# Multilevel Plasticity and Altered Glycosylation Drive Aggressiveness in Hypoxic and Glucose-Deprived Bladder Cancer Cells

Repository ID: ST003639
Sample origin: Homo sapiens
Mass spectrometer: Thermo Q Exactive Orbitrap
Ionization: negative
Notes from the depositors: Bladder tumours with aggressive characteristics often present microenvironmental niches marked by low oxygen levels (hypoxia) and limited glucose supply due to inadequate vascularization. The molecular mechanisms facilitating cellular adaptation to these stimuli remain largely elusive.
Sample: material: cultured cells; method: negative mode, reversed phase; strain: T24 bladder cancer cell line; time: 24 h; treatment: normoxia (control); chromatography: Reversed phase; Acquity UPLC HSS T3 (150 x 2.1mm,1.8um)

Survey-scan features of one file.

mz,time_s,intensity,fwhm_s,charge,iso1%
215.129,399,7.6e4,7,-,-
154.900,399,5.7e4,24,-,-
303.234,401,4.4e5,7,1,23
293.177,401,2.4e5,7,-,-
492.335,401,2.1e5,7,-,-
468.335,401,7.3e4,7,-,-
153.992,401,6.1e4,28,-,-
176.962,402,2.0e5,50,-,-
215.165,402,1.7e5,8,-,-
295.156,402,1.4e5,5,-,-
279.234,402,1.1e5,9,-,-
187.848,402,6.2e4,11,-,-
146.024,402,5.5e4,22,-,-
316.870,402,4.8e4,20,-,-
555.307,403,9.1e4,5,-,-
174.942,403,6.8e4,26,-,-
144.923,403,6.1e4,32,-,-
252.947,403,5.9e4,16,-,-
311.224,403,5.6e4,11,-,-
498.265,405,1.4e5,8,-,-
403.832,405,6.7e4,17,-,-
357.827,405,6.6e4,16,-,-
194.956,405,6.1e4,41,-,-
175.873,405,5.8e4,8,-,-
273.093,406,2.8e5,7,-,-
305.079,406,2.1e5,5,-,-
249.150,406,2.1e5,7,-,-
286.977,406,1.7e5,11,-,-
213.150,406,1.3e5,11,-,-
311.188,406,1.1e5,5,-,-
176.906,406,6.2e4,25,-,-
318.908,406,6.1e4,7,-,-
483.809,406,6.1e4,22,-,-
518.834,406,5.8e4,33,-,-
265.852,407,1.0e5,254,-,-
544.308,407,9.1e4,8,-,-
296.884,407,8.8e4,109,-,-
440.817,407,8.2e4,40,-,-
182.885,407,7.7e4,73,-,-
356.926,407,6.3e4,107,-,-
314.819,407,6.0e4,7,-,-
456.790,407,6.0e4,25,-,-
277.916,407,5.0e4,17,-,-
351.186,408,7.6e4,9,-,-
173.957,408,5.9e4,70,-,-
204.967,408,4.9e4,12,-,-
309.861,410,1.5e5,156,-,-
174.948,410,1.3e5,28,-,-
176.969,410,8.3e4,177,-,-
322.892,410,7.0e4,26,-,-
375.817,410,6.5e4,21,-,-
182.921,410,6.4e4,9,-,-
324.880,410,4.9e4,11,-,-
259.934,411,2.1e5,203,-,-
443.278,411,1.9e5,5,-,-
496.306,411,8.8e4,12,-,-
454.822,411,8.3e4,65,-,-
308.908,411,7.8e4,90,-,-
378.847,411,5.7e4,8,-,-
337.892,411,5.2e4,5,-,-
518.351,412,1.6e5,7,-,-
329.250,412,1.5e5,7,-,-
136.932,412,1.5e5,427,-,-
174.968,412,7.9e4,37,-,-
94.980,412,6.9e4,37,-,-
215.129,412,6.3e4,5,-,-
198.853,412,5.2e4,8,-,-
178.865,412,4.4e4,13,-,-
405.865,414,8.8e4,40,-,-
353.871,414,6.6e4,20,-,-
126.904,414,5.8e4,40,-,-
196.926,414,5.6e4,15,-,-
318.908,414,5.5e4,12,-,-
408.253,415,9.4e4,12,-,-
101.060,415,7.8e4,5,-,-
310.903,415,6.2e4,42,-,-
274.910,415,4.7e4,7,-,-
197.852,416,5.6e5,335,-,-
212.865,416,3.9e5,154,-,-
528.288,416,2.3e5,8,-,-
225.150,416,1.5e5,16,-,-
222.851,416,1.5e5,205,-,-
369.873,416,1.2e5,158,-,-
313.240,416,9.7e4,58,-,-
606.305,416,6.9e4,5,-,-
308.886,416,5.9e4,26,-,-
362.875,416,5.6e4,24,-,-
283.876,416,5.2e4,20,-,-
263.877,416,5.1e4,16,-,-
123.008,416,5.0e4,16,-,-
215.881,418,6.0e5,335,-,-
175.959,418,5.5e5,389,-,-
195.855,418,4.7e5,259,-,-
555.307,418,2.8e5,8,-,-
199.850,418,2.6e5,259,-,-
217.098,418,2.5e5,8,-,-
227.083,418,1.6e5,9,-,-
241.182,418,1.3e5,17,-,-
201.848,418,1.3e5,246,-,-
187.854,418,1.2e5,36,-,-
